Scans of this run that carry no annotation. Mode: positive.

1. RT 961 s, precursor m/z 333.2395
(97.0605,65), (167.9606,61), (217.8421,111), (291.8668,143), (333.2400,999)

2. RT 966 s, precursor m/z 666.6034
(121.0138,55), (137.0086,205), (153.0035,460), (155.0192,210), (171.0140,999), (178.0352,35), (194.0299,85), (389.2899,44), (391.3059,310), (414.3211,46), (643.5879,307)

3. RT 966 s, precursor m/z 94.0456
(62.0245,429), (71.0298,999), (80.0350,39)

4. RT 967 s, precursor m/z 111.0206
(60.9305,50), (70.0657,219), (78.9996,260), (88.0048,999), (97.0102,61)

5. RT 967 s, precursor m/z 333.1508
(223.0419,19), (227.0515,14), (237.0574,18), (241.0520,22), (255.0677,16), (264.0809,14), (265.0885,11), (275.0732,17), (278.0967,15), (281.0987,37), (283.1145,23), (329.1197,78), (331.1354,140), (333.1511,999)

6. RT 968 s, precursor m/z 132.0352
(78.9994,132), (79.9972,126), (88.0048,999), (89.0025,746), (97.0100,125), (98.0076,111), (100.0144,82), (111.0205,127), (112.0182,75), (115.9644,142), (116.9721,47), (117.9597,92), (118.9674,38)

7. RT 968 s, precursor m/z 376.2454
(157.0158,23), (170.9954,45), (174.9901,58), (185.0109,41), (189.0058,100), (199.0264,23), (203.0211,30), (225.0422,135), (227.0581,29), (243.0527,26), (279.0892,62), (333.1357,25), (335.1514,164), (376.2460,999)

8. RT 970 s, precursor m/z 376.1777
(170.9950,294), (174.9903,313), (185.0110,260), (189.0057,675), (197.0107,126), (203.0213,332), (211.0262,143), (223.0265,132), (225.0420,854), (227.0577,208), (243.0522,141), (279.0891,471), (333.1370,130), (335.1515,999)

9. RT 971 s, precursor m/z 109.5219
(68.0502,43), (69.0454,67), (77.0017,42), (77.9994,999), (87.0046,874), (89.0089,44)

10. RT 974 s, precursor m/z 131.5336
(55.9056,35), (70.9426,39), (78.9996,350), (86.9184,30), (88.0048,999), (97.0100,137), (111.0209,52), (113.1378,32), (115.9646,234)

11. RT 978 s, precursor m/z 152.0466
(69.9942,38), (78.9995,246), (88.0048,999), (91.0091,37), (97.0100,125), (100.0144,77), (111.0206,744), (115.9643,135), (116.9722,33), (133.9748,91), (138.9801,88)

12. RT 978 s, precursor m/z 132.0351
(78.9996,259), (79.9973,146), (88.0048,999), (89.0025,645), (97.0100,154), (98.0078,92), (100.0142,46), (111.0206,97), (112.0183,55), (115.9643,146), (116.9720,60), (117.9596,112)

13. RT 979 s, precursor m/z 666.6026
(121.0140,39), (137.0085,196), (153.0035,458), (155.0191,237), (171.0139,999), (178.0347,51), (184.0733,48), (194.0301,75), (391.3060,332), (407.3000,36), (414.3209,52), (643.5871,330)

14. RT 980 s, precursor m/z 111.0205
(70.0657,129), (77.9994,66), (78.9995,326), (88.0048,999), (97.0101,101), (104.1108,45), (104.9156,37)

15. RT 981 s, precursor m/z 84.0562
(50.0329,37), (56.0502,842), (57.0535,928), (84.0561,999)

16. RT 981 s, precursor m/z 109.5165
(68.0499,31), (77.9994,999), (78.9996,88), (87.0046,619), (88.0049,206)

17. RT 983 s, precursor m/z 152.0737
(69.9942,32), (78.9995,223), (88.0048,999), (91.0091,43), (97.0100,122), (100.0143,100), (111.0206,802), (115.9643,148), (116.9722,37), (133.9748,91), (138.9801,99), (152.0739,31)

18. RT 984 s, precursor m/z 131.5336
(78.9996,335), (83.9976,41), (87.1031,35), (88.0048,999), (97.0100,107), (108.0629,36), (111.0202,64), (115.9643,234)

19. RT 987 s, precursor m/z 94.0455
(62.0245,351), (71.0297,999), (80.0349,50), (82.0144,33), (94.0455,41)

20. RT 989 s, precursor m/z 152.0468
(69.9941,34), (78.9995,207), (88.0048,999), (91.0092,39), (97.0100,106), (100.0143,87), (111.0206,756), (115.9643,127), (116.9723,31), (133.9747,81), (138.9800,86)

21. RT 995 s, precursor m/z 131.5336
(69.0357,32), (78.9996,421), (88.0048,999), (97.0101,87), (111.0205,113), (115.9644,211), (116.9721,46)

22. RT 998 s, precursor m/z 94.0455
(62.0245,321), (71.0298,999), (92.0204,37), (94.0456,54)

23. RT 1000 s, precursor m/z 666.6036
(137.0086,145), (153.0034,429), (155.0191,225), (171.0139,999), (178.0349,49), (194.0297,84), (391.3058,325), (414.3217,49), (643.5875,287)

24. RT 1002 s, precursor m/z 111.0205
(58.8967,37), (61.0185,36), (70.0658,317), (77.9992,50), (78.9996,286), (88.0048,999), (93.8568,37), (94.0654,41)

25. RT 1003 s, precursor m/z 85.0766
(57.0454,30), (58.0295,27), (58.0659,120), (68.0501,166), (85.0766,999)

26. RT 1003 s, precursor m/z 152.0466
(69.9942,46), (78.9995,238), (88.0048,999), (91.0092,34), (97.0100,103), (100.0144,81), (111.0206,712), (115.9644,143), (116.9722,37), (133.9748,92), (138.9801,88)

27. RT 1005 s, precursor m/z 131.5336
(78.9996,310), (88.0048,999), (91.0094,35), (97.0102,103), (100.0145,34), (111.0206,86), (115.9642,163), (116.9724,61)

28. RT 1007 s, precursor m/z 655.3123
(465.2282,167), (479.2444,306), (480.2512,72), (487.2497,92), (491.2438,116), (531.2388,153), (537.2504,92), (550.2576,522), (552.2734,999), (563.2646,117), (591.2603,595), (596.2980,76), (623.2866,885), (655.3131,613)

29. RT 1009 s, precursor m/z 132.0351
(78.9996,179), (79.9973,112), (88.0048,999), (89.0025,617), (91.0090,33), (97.0101,137), (98.0076,98), (100.0143,63), (111.0207,114), (112.0186,128), (115.9645,155), (116.9721,78), (117.9597,83)

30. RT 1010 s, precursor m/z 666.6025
(121.0139,57), (137.0086,210), (153.0035,411), (155.0192,214), (171.0140,999), (178.0352,37), (194.0301,82), (389.2907,32), (391.3060,282), (407.3017,31), (414.3224,33), (643.5877,283)

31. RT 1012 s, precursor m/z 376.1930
(237.0574,31), (331.1346,54), (333.1512,211), (335.1667,999), (376.1931,120)

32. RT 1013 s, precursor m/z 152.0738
(69.9942,41), (78.9995,249), (88.0048,999), (91.0091,45), (97.0100,111), (100.0143,99), (111.0206,733), (115.9643,123), (116.9721,38), (133.9748,82), (138.9801,94), (152.0739,53)

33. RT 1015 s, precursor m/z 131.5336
(63.0503,37), (78.9996,279), (88.0048,999), (97.0101,61), (111.0206,118), (115.9644,157), (116.9722,79)

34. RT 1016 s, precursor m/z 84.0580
(56.0502,600), (57.0535,793), (67.0298,68), (84.0561,999)

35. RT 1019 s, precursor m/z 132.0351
(78.9995,149), (79.9972,154), (82.0531,33), (88.0048,999), (89.0025,695), (97.0100,136), (98.0076,102), (100.0144,92), (111.0207,157), (112.0183,113), (115.9644,144), (116.9722,83), (117.9599,83), (118.9674,53)

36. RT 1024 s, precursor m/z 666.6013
(121.0139,41), (137.0086,210), (153.0035,415), (155.0191,200), (171.0140,999), (178.0352,48), (194.0303,89), (389.2899,34), (391.3058,285), (414.3216,47), (643.5879,294)

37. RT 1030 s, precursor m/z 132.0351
(78.9994,167), (79.9973,109), (88.0048,999), (89.0025,719), (97.0100,93), (98.0078,87), (100.0143,100), (109.0154,41), (111.0206,169), (112.0185,121), (115.9644,190), (116.9720,53), (117.9597,100), (118.9677,33)

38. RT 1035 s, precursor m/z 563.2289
(462.2060,59), (463.2495,78), (474.2054,39), (475.1762,62), (489.2271,80), (490.1996,291), (491.2451,58), (502.2017,67), (503.2108,38), (507.2404,50), (517.2236,868), (535.2341,718), (545.2201,44), (563.2288,999)

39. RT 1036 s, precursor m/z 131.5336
(78.9995,245), (88.0048,999), (97.0099,114), (111.0207,137), (115.9644,204), (125.8300,38)

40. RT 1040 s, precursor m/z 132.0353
(78.9995,152), (79.9972,107), (83.0485,32), (88.0048,999), (89.0025,780), (97.0100,77), (98.0077,95), (100.0143,55), (111.0206,160), (112.0183,114), (115.9645,181), (116.9719,74), (117.9596,83)

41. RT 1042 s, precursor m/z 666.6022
(121.0139,35), (137.0085,195), (153.0035,455), (155.0192,240), (171.0140,999), (178.0351,37), (194.0302,104), (389.2907,49), (391.3061,336), (407.3007,35), (414.3208,56), (643.5875,346)

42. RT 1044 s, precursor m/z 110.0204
(69.0454,31), (77.9994,999), (87.0046,613)

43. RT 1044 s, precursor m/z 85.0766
(57.0454,23), (58.0658,47), (67.9945,19), (68.0502,153), (85.0766,999)

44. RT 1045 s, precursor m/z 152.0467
(69.9942,43), (78.9996,219), (88.0048,999), (91.0091,35), (97.0100,112), (100.0144,76), (111.0206,768), (115.9644,131), (116.9722,35), (133.9748,89), (138.9801,97)

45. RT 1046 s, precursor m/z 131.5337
(78.9995,261), (82.9075,36), (88.0048,999), (97.0101,108), (100.0143,57), (111.0207,74), (115.9643,158), (116.9724,47), (123.1020,35)

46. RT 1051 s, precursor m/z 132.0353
(78.9996,292), (79.9973,161), (88.0048,999), (89.0026,609), (91.0091,42), (97.0099,78), (98.0077,32), (100.0143,51), (111.0205,110), (112.0183,56), (115.9643,199), (117.9597,88)

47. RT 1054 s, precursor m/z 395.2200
(145.0158,165), (158.9950,339), (170.9954,236), (173.0110,591), (174.9899,463), (177.0051,340), (185.0110,191), (187.0266,222), (189.0057,466), (203.0214,149), (313.1668,524), (331.1776,999), (349.1881,682), (354.1933,351)

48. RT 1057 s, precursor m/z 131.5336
(65.9573,48), (75.1022,52), (78.9995,367), (88.0048,999), (111.0205,62), (115.9642,170), (127.0478,62)

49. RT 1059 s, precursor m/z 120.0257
(68.9210,378), (79.0297,650), (80.0377,594), (93.0455,999), (96.9960,633), (102.0331,361)

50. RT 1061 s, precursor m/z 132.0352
(78.9996,237), (79.9973,113), (82.0528,31), (88.0048,999), (89.0025,653), (97.0100,87), (98.0076,61), (100.0145,46), (111.0207,83), (112.0183,77), (115.9643,144), (116.9726,46), (117.9598,104)

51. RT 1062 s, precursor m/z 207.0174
(83.0610,39), (115.9644,999), (116.9723,35), (122.0714,35), (133.9747,134), (156.9909,138), (161.0823,30), (164.1183,31), (165.9911,142), (184.0015,171), (207.0173,70)

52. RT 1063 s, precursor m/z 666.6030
(121.0138,55), (137.0085,211), (153.0035,453), (155.0191,213), (171.0139,999), (178.0350,41), (194.0300,93), (389.2896,35), (391.3057,318), (414.3218,42), (643.5873,342)

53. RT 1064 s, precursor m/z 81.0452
(53.9981,50), (54.0345,999), (79.0548,70), (81.0453,753)

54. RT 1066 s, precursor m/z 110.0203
(68.0501,31), (69.0454,46), (77.9994,999), (87.0046,664)

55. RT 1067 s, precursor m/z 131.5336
(58.9346,37), (59.0681,41), (62.9589,39), (69.9942,58), (78.9995,403), (88.0048,999), (97.0102,63), (100.0143,61), (111.0207,109), (115.9644,220), (116.9720,63)

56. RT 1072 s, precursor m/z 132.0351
(78.9995,216), (79.9973,167), (88.0048,999), (89.0025,869), (91.0092,34), (97.0101,148), (98.0077,131), (99.0107,32), (100.0145,85), (111.0207,104), (112.0186,73), (115.9641,147), (116.9723,69), (117.9599,93)

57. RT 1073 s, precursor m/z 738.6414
(73.0474,33), (193.0532,66), (209.0480,999), (211.0636,31), (461.3297,276), (715.6271,194)

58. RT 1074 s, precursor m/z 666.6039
(121.0138,40), (137.0085,176), (153.0035,420), (155.0191,227), (171.0139,999), (178.0349,38), (194.0299,100), (389.2908,32), (391.3058,308), (407.3008,30), (414.3217,45), (625.5748,33), (643.5875,291)

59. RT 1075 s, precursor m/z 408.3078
(81.0191,999), (94.0270,303), (108.0424,95), (136.0733,87), (164.1045,146), (178.1205,190), (192.1357,108), (206.1513,165), (216.8713,93), (220.1677,100), (221.1752,405), (248.1614,90), (250.1779,919), (266.1722,170)

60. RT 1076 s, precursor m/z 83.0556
(56.0502,866), (57.0535,999)

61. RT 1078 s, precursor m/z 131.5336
(54.9542,32), (78.9996,260), (88.0048,999), (97.0099,96), (111.0204,85), (115.9642,153), (127.9572,39)

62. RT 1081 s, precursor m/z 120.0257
(79.0297,594), (80.0376,329), (84.0205,166), (93.0454,999)

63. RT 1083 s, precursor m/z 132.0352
(78.9996,156), (79.9973,133), (88.0048,999), (89.0025,741), (91.0092,32), (97.0099,154), (98.0075,112), (100.0143,71), (111.0203,145), (112.0182,124), (115.9644,171), (116.9720,63), (117.9598,123)

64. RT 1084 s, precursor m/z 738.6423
(193.0533,73), (209.0480,999), (211.0637,33), (461.3295,231), (715.6273,176)

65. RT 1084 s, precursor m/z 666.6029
(121.0139,57), (137.0086,227), (153.0035,459), (155.0191,221), (162.0400,31), (171.0140,999), (178.0351,44), (194.0301,91), (389.2899,39), (391.3058,324), (407.3007,31), (414.3215,45), (643.5877,331)

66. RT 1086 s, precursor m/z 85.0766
(57.0454,17), (58.0658,88), (68.0502,147), (72.9956,18), (85.0766,999)

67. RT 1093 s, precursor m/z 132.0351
(78.9995,232), (79.9973,117), (82.0292,33), (88.0048,999), (89.0025,644), (97.0101,162), (98.0077,63), (100.0144,61), (111.0206,180), (112.0183,91), (115.9644,162), (116.9723,30), (117.9600,60)

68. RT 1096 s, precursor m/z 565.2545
(432.1898,83), (447.2158,120), (449.2314,102), (461.2332,598), (463.2115,99), (475.2130,121), (477.2285,736), (491.2448,336), (524.2394,117), (534.2631,999), (535.2328,413), (539.2654,397), (549.2496,281), (550.2570,299)

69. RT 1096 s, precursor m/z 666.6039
(121.0138,59), (137.0085,219), (153.0035,462), (155.0192,232), (171.0139,999), (178.0352,39), (194.0300,93), (389.2905,43), (391.3057,310), (414.3223,46), (643.5872,308)

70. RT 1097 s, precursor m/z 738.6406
(73.0474,38), (193.0532,65), (209.0479,999), (211.0636,33), (461.3297,235), (715.6271,183)

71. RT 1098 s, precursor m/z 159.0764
(66.0345,108), (71.0610,999), (72.0450,57), (72.0814,33), (87.0560,60), (88.0591,55), (105.0448,35), (113.0712,386), (114.1026,31), (117.9597,94), (118.0402,198), (132.0558,172), (135.9821,33), (136.0507,42)

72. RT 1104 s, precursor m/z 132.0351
(78.9995,158), (79.9972,106), (88.0048,999), (89.0026,712), (91.0090,60), (97.0100,142), (98.0077,135), (100.0143,93), (105.0451,47), (111.0207,228), (112.0182,201), (115.9643,116), (116.9720,84), (117.9597,96)

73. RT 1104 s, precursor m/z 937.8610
(179.0011,56), (180.9807,57), (194.9962,145), (196.9751,94), (197.0116,252), (198.9908,158), (210.9911,150), (213.0065,357), (214.9858,435), (229.0016,858), (230.9804,81), (247.0116,89), (252.0173,61), (937.8621,999)

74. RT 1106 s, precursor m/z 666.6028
(121.0138,43), (137.0086,195), (153.0035,432), (155.0191,245), (162.0402,30), (171.0140,999), (178.0352,42), (194.0300,79), (389.2905,37), (391.3058,333), (414.3215,49), (625.5778,33), (643.5876,331)

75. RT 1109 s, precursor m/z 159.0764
(66.0344,93), (71.0610,999), (72.0450,74), (83.0609,42), (87.0557,42), (88.0593,44), (91.0296,32), (105.0451,38), (113.0712,389), (117.0658,35), (117.9598,58), (118.0403,217), (132.0558,174)

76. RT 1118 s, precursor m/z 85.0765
(56.0503,27), (57.0455,24), (58.0658,72), (68.0502,207), (85.0767,999)

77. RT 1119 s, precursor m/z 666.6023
(121.0139,56), (137.0086,211), (153.0036,461), (155.0192,236), (171.0140,999), (178.0350,41), (194.0300,100), (389.2898,34), (391.3059,294), (414.3228,50), (643.5880,267)

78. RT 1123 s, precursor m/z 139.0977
(56.0502,74), (57.0455,71), (72.0815,56), (83.0610,77), (96.0561,77), (96.0814,90), (97.0639,115), (97.0765,210), (98.0718,147), (112.0872,88), (122.0716,240), (122.0797,59), (122.0966,58), (139.0980,999)

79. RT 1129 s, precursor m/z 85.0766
(58.0658,75), (68.0501,127), (85.0766,999)

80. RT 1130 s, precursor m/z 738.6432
(73.0474,35), (193.0533,70), (209.0480,999), (461.3297,226), (715.6274,176)

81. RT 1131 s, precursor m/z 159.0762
(66.0345,116), (71.0611,999), (72.0450,77), (83.0610,30), (113.0713,330), (118.0402,183), (132.0558,148)

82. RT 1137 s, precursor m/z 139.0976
(56.0502,59), (83.0610,67), (94.0657,56), (96.0562,63), (96.0814,74), (97.0641,99), (97.0765,235), (98.0719,141), (107.0608,65), (111.0921,55), (112.0874,90), (113.9641,60), (122.0715,319), (139.0980,999)

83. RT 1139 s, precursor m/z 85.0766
(57.0454,29), (58.0659,111), (68.0501,151), (75.9382,26), (85.0766,999)

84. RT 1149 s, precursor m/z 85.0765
(56.0502,32), (58.0658,94), (62.0617,24), (68.0502,161), (85.0766,999)

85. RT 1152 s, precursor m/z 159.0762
(66.0345,127), (71.0611,999), (72.0451,79), (87.0559,39), (91.0297,37), (105.0451,35), (113.0713,359), (118.0402,253), (132.0558,172), (136.0508,48)

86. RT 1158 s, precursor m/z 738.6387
(73.0475,38), (193.0530,57), (209.0479,999), (461.3294,224), (715.6271,160)

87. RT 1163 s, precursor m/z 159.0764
(66.0345,152), (71.0610,999), (72.0450,70), (83.0609,35), (91.0296,33), (105.0451,30), (113.0713,405), (118.0402,252), (132.0558,192), (136.0504,50)

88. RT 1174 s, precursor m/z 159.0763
(66.0345,141), (71.0610,999), (72.0450,64), (77.0140,33), (91.0295,40), (113.0713,372), (118.0402,229), (132.0557,137), (136.0505,59)

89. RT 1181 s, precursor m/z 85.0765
(58.0659,149), (62.0523,19), (65.0009,20), (68.0501,200), (85.0766,999)

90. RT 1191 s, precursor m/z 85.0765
(58.0658,135), (68.0502,163), (85.0766,999)

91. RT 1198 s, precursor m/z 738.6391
(193.0532,72), (209.0480,999), (461.3298,183), (715.6268,147)

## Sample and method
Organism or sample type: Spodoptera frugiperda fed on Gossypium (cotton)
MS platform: Q Exactive
Preparation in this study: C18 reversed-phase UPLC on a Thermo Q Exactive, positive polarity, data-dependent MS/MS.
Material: larval midgut content
Method: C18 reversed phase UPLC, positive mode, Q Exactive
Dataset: Massive Cotton pos gutcontent faeces
Repository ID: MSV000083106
